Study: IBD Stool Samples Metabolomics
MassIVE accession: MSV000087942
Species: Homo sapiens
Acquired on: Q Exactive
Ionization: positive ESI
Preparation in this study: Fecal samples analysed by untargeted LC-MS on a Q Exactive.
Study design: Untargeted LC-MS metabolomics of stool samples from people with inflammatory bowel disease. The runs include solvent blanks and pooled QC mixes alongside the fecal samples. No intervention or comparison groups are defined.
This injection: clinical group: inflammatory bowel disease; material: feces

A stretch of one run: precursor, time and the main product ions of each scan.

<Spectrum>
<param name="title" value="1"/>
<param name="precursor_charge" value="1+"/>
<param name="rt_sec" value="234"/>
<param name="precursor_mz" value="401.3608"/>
<masses>401.3610 98.0966</masses>
<heights>999 15</heights>
</Spectrum>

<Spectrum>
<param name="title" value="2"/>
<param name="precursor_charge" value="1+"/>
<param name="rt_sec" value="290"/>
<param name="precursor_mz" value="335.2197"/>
<masses>335.2196 95.0857 115.0758 97.0650 81.0702 101.0599 319.2263 86.0966 109.0650 109.1013</masses>
<heights>999 37 33 33 30 23 21 20 19 19</heights>
</Spectrum>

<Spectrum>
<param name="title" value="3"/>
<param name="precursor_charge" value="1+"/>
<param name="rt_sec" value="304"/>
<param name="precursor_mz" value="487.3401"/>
<masses>487.3401 95.0858 81.0702 121.1014 109.1016 159.1172 269.1763 93.0701 272.1000 109.0650</masses>
<heights>999 183 141 135 120 113 93 91 91 91</heights>
</Spectrum>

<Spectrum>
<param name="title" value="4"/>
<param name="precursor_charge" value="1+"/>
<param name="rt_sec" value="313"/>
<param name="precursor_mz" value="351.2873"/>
<masses>351.2873 109.1013 123.1170 57.0704 90.9767 95.0856 91.8905 333.2793 93.0701 81.0700</masses>
<heights>999 77 60 53 50 47 47 45 45 45</heights>
</Spectrum>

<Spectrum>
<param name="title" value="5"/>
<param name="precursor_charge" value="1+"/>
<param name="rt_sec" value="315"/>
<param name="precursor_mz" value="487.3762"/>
<masses>487.3755 95.0855 107.0857 83.0493 241.9733 312.1140 173.1330 260.9527 325.7758 221.7511</masses>
<heights>999 67 44 43 40 39 39 38 37 37</heights>
</Spectrum>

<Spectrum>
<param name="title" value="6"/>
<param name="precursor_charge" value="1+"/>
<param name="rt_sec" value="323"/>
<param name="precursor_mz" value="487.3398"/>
<masses>487.3400 151.0759 109.1016 95.0855 90.9768 191.1072 165.0913 107.0855 135.1175 81.0702</masses>
<heights>999 131 130 104 101 90 84 74 70 61</heights>
</Spectrum>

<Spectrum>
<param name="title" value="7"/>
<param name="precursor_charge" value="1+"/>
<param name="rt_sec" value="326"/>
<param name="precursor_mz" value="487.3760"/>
<masses>487.3763 95.0857 109.1014 91.8890 107.0857 121.1016 105.0701 90.9766 205.1233 356.3123</masses>
<heights>999 78 76 66 62 61 58 56 53 49</heights>
</Spectrum>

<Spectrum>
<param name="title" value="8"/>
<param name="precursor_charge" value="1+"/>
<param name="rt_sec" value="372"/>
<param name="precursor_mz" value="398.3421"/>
<masses>398.3423 91.8900 129.0550 81.0703 57.0706 199.0739 396.2884 276.2690 111.0443 71.0860</masses>
<heights>999 116 93 83 71 60 59 59 58 57</heights>
</Spectrum>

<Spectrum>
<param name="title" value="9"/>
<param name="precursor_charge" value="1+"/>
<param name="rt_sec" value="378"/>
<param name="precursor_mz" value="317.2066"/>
<masses>317.2065 95.0856 91.8908 91.8881 90.9768 109.1014 97.0648 80.9481 265.2528 203.8336</masses>
<heights>999 110 108 102 86 76 72 64 63 59</heights>
</Spectrum>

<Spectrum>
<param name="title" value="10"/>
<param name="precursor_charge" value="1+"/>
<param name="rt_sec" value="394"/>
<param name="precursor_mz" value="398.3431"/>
<masses>398.3424 95.0857 109.1016 97.0650 71.0859 111.0444 101.0598 129.0549 216.1228 149.0968</masses>
<heights>999 129 101 86 77 75 74 66 64 63</heights>
</Spectrum>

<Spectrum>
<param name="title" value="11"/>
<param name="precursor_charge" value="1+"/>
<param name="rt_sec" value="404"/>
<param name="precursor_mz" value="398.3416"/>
<masses>398.3417 109.1014 90.9768 69.0703 81.0701 129.0549 95.0857 57.0704 184.8894 71.0858</masses>
<heights>999 152 124 119 119 109 106 103 78 77</heights>
</Spectrum>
